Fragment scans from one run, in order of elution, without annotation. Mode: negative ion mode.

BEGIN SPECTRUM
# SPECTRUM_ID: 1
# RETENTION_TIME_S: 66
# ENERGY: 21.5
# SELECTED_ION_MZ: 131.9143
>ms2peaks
99.9241(22)
100.9320(6)
115.9193(100)
END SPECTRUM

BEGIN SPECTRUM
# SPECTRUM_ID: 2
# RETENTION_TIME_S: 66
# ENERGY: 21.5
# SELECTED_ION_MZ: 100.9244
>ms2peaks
70.0932(13)
100.9244(100)
END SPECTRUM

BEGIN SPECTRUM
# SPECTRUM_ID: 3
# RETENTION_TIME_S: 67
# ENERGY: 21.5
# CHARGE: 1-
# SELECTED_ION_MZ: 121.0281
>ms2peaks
69.7376(1)
69.7418(7)
121.0280(100)
END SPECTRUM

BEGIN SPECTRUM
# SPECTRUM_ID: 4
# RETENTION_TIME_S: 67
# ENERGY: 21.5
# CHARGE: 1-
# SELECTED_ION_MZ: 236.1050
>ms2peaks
192.1150(2)
218.0953(1)
221.1495(1)
236.1049(100)
END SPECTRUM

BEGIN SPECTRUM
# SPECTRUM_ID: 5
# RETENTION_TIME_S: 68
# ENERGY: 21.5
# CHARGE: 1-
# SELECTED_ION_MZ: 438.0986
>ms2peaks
99.9242(24)
100.9320(22)
115.9193(48)
116.9270(17)
144.9222(75)
171.9456(9)
358.0868(18)
393.0489(4)
393.1010(100)
END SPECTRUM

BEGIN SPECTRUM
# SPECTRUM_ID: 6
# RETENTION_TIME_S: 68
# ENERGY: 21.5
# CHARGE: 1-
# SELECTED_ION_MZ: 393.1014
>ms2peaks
99.9241(3)
100.9244(1)
115.9189(1)
116.9271(4)
128.0337(1)
154.9426(1)
171.9458(13)
172.9539(2)
320.0721(4)
321.0779(1)
336.0314(2)
375.0902(2)
393.1010(100)
END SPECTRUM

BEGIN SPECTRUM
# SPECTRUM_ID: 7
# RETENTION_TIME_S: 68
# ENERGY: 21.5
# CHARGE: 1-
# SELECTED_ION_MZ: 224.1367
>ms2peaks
118.9255(1)
129.0467(1)
136.0065(1)
158.2033(1)
167.0659(3)
181.1590(1)
196.1418(6)
224.1369(100)
END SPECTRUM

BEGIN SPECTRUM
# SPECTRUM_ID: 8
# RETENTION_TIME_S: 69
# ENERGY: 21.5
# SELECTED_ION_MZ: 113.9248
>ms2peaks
68.9942(35)
69.9933(16)
69.9975(37)
97.9298(11)
113.9248(100)
END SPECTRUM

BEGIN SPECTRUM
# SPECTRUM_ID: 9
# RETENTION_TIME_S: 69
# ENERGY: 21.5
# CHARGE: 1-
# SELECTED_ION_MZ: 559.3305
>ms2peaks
265.1476(100)
END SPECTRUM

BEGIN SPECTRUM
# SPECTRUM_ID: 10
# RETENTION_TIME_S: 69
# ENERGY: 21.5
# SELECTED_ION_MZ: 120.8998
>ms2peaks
55.5151(9)
67.9578(8)
69.7498(100)
69.7540(19)
73.4007(8)
97.2650(13)
120.8999(21)
END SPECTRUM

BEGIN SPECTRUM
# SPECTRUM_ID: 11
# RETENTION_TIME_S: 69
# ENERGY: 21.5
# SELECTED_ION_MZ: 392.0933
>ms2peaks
99.9242(100)
115.9196(10)
116.9269(35)
127.9558(9)
128.0336(7)
142.9432(7)
171.9458(23)
320.0717(20)
392.0988(22)
END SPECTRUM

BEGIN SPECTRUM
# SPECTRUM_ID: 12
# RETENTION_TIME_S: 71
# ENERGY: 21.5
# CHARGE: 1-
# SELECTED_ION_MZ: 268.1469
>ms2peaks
59.0120(1)
98.9541(1)
223.1324(1)
223.1687(1)
224.1731(7)
268.1468(100)
END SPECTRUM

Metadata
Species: Solanum lycopersicum
Acquired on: Thermo Q Exactive Plus Orbitrap
Run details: extract: isopropanol/chloroform/methanol lipid extraction; method: C30 reversed phase, negative mode; material: roots; strain: Moneymaker; treatment: control (no waterlogging)
Data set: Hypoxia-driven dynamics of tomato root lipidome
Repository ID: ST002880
